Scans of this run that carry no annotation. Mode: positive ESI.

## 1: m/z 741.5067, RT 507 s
(176.039, 329)  (247.079, 303)  (379.278, 235)  (413.268, 641)  (419.218, 219)  (561.315, 187)  (599.505, 187)  (600.497, 253)  (603.533, 1000)  (604.534, 404)

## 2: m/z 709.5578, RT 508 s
(184.074, 136)  (349.228, 31)  (351.164, 32)  (353.266, 1000)  (354.268, 236)  (379.282, 951)  (380.284, 255)  (380.338, 45)  (381.290, 34)  (536.235, 35)

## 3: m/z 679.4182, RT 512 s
(184.074, 699)  (325.209, 465)  (353.264, 403)  (496.270, 476)  (537.487, 346)  (551.328, 476)  (607.395, 450)  (663.456, 488)  (664.471, 354)  (679.417, 1000)

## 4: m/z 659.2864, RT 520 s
(130.103, 89)  (150.140, 104)  (184.075, 89)  (410.253, 86)  (495.267, 268)  (551.328, 257)  (607.416, 173)  (639.320, 150)  (656.371, 82)  (659.286, 1000)

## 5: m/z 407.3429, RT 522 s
(95.083, 48)  (120.964, 52)  (147.116, 48)  (163.111, 51)  (182.082, 105)  (183.088, 51)  (197.109, 48)  (263.211, 59)  (279.062, 53)  (407.342, 1000)

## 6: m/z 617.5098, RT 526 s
(105.004, 193)  (125.989, 205)  (309.948, 220)  (393.971, 287)  (415.002, 184)  (455.986, 307)  (477.990, 271)  (540.007, 1000)  (558.016, 553)  (615.574, 210)

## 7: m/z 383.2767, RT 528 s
(159.067, 836)  (171.852, 672)  (172.076, 844)  (172.097, 1000)  (181.102, 594)  (256.170, 641)  (324.324, 836)  (354.267, 563)  (357.917, 711)  (383.274, 859)

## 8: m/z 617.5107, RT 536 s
(82.947, 65)  (199.095, 71)  (413.978, 66)  (475.990, 122)  (477.993, 121)  (540.008, 285)  (558.016, 77)  (575.163, 99)  (615.584, 222)  (617.512, 1000)

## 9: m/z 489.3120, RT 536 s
(111.039, 118)  (197.075, 118)  (213.065, 129)  (267.020, 157)  (313.271, 127)  (361.132, 118)  (379.149, 175)  (469.363, 120)  (486.488, 153)  (489.310, 1000)

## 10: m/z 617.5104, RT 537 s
(413.973, 69)  (455.999, 84)  (475.998, 59)  (477.985, 111)  (537.437, 60)  (540.006, 254)  (558.018, 183)  (615.578, 141)  (615.653, 60)  (617.510, 1000)

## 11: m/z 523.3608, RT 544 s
(95.085, 134)  (119.084, 141)  (138.145, 136)  (169.963, 136)  (211.095, 297)  (251.199, 147)  (263.031, 173)  (313.271, 249)  (455.089, 147)  (523.358, 1000)

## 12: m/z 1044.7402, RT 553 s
(117.095, 126)  (162.921, 130)  (287.179, 130)  (383.284, 120)  (385.190, 143)  (685.436, 1000)  (686.435, 743)  (686.999, 135)  (687.454, 139)  (798.426, 122)

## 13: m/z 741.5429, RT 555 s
(164.010, 218)  (337.272, 169)  (381.294, 534)  (382.302, 218)  (599.496, 153)  (603.535, 1000)  (604.539, 327)  (682.480, 243)  (684.478, 182)  (741.536, 232)

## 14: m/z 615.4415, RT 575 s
(87.042, 119)  (156.177, 125)  (165.108, 129)  (184.891, 139)  (323.260, 117)  (341.290, 121)  (361.238, 147)  (451.437, 125)  (611.323, 127)  (615.442, 1000)

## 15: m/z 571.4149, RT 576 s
(101.860, 179)  (227.172, 179)  (227.205, 198)  (242.286, 217)  (260.172, 157)  (375.310, 190)  (414.261, 176)  (484.347, 159)  (569.420, 179)  (571.417, 1000)

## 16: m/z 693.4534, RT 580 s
(87.045, 175)  (137.134, 177)  (185.083, 147)  (437.214, 139)  (505.352, 178)  (551.503, 348)  (552.496, 216)  (691.447, 202)  (691.511, 610)  (693.455, 1000)

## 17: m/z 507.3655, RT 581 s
(132.106, 78)  (168.172, 82)  (195.098, 195)  (227.196, 87)  (251.129, 126)  (283.261, 97)  (313.273, 126)  (314.283, 90)  (476.431, 79)  (507.365, 1000)

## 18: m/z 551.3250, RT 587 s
(79.063, 109)  (200.157, 87)  (252.265, 95)  (264.266, 580)  (265.282, 150)  (270.289, 144)  (282.281, 154)  (363.247, 136)  (549.570, 116)  (551.325, 1000)

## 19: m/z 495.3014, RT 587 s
(137.098, 76)  (139.114, 73)  (142.072, 72)  (253.046, 76)  (260.175, 108)  (311.167, 76)  (382.328, 74)  (421.421, 81)  (493.239, 94)  (495.302, 1000)

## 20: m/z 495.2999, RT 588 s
(103.055, 139)  (184.075, 141)  (203.133, 139)  (217.161, 137)  (218.114, 139)  (231.177, 160)  (273.166, 141)  (335.329, 151)  (412.665, 132)  (495.301, 1000)

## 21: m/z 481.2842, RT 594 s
(89.061, 98)  (117.071, 88)  (135.115, 88)  (184.072, 103)  (229.157, 83)  (348.173, 83)  (372.868, 84)  (425.265, 83)  (478.346, 94)  (481.283, 1000)

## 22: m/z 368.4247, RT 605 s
(98.104, 108)  (147.070, 144)  (179.836, 108)  (183.188, 107)  (211.186, 97)  (240.281, 110)  (268.266, 134)  (324.328, 250)  (350.338, 107)  (368.423, 1000)

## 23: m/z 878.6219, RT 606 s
(264.269, 610)  (272.255, 215)  (506.497, 250)  (518.495, 505)  (519.493, 250)  (520.499, 183)  (521.306, 162)  (536.502, 1000)  (537.503, 232)  (860.596, 164)

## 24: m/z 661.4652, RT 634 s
(195.095, 196)  (405.232, 198)  (467.372, 219)  (489.358, 230)  (523.473, 173)  (551.343, 295)  (591.495, 224)  (658.550, 175)  (659.346, 312)  (661.467, 1000)

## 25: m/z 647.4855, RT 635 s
(262.254, 347)  (263.249, 349)  (264.270, 685)  (265.275, 245)  (280.262, 204)  (282.283, 279)  (335.221, 290)  (591.494, 175)  (645.469, 218)  (647.488, 1000)

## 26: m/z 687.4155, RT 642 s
(117.093, 87)  (177.115, 79)  (249.109, 79)  (381.264, 93)  (549.475, 124)  (617.502, 170)  (618.515, 90)  (685.374, 81)  (685.433, 329)  (687.415, 1000)

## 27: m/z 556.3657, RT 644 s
(109.107, 909)  (142.089, 779)  (233.107, 779)  (253.267, 766)  (315.346, 792)  (327.205, 1000)  (370.366, 727)  (483.464, 688)  (553.275, 688)  (554.589, 896)

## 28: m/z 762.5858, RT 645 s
(123.045, 110)  (184.074, 1000)  (185.075, 192)  (258.163, 113)  (380.203, 192)  (411.325, 144)  (492.332, 154)  (493.357, 110)  (618.525, 123)  (762.586, 480)

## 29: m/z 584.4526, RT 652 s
(111.114, 488)  (124.113, 876)  (171.100, 412)  (242.132, 812)  (245.156, 394)  (274.161, 659)  (311.294, 1000)  (312.299, 482)  (384.345, 471)  (581.561, 600)

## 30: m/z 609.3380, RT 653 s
(87.044, 140)  (115.090, 296)  (314.292, 152)  (324.257, 232)  (384.286, 127)  (606.556, 133)  (607.334, 170)  (607.401, 127)  (607.469, 157)  (609.341, 1000)

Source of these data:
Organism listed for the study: Homo sapiens
MS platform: maXis
Study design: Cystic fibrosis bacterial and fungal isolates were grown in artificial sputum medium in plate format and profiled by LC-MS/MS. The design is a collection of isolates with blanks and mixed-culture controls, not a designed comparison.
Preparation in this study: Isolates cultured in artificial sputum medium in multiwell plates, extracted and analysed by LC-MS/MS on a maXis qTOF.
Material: culture
Medium: artificial sputum medium
Data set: CF Strains ASM Media
Accession: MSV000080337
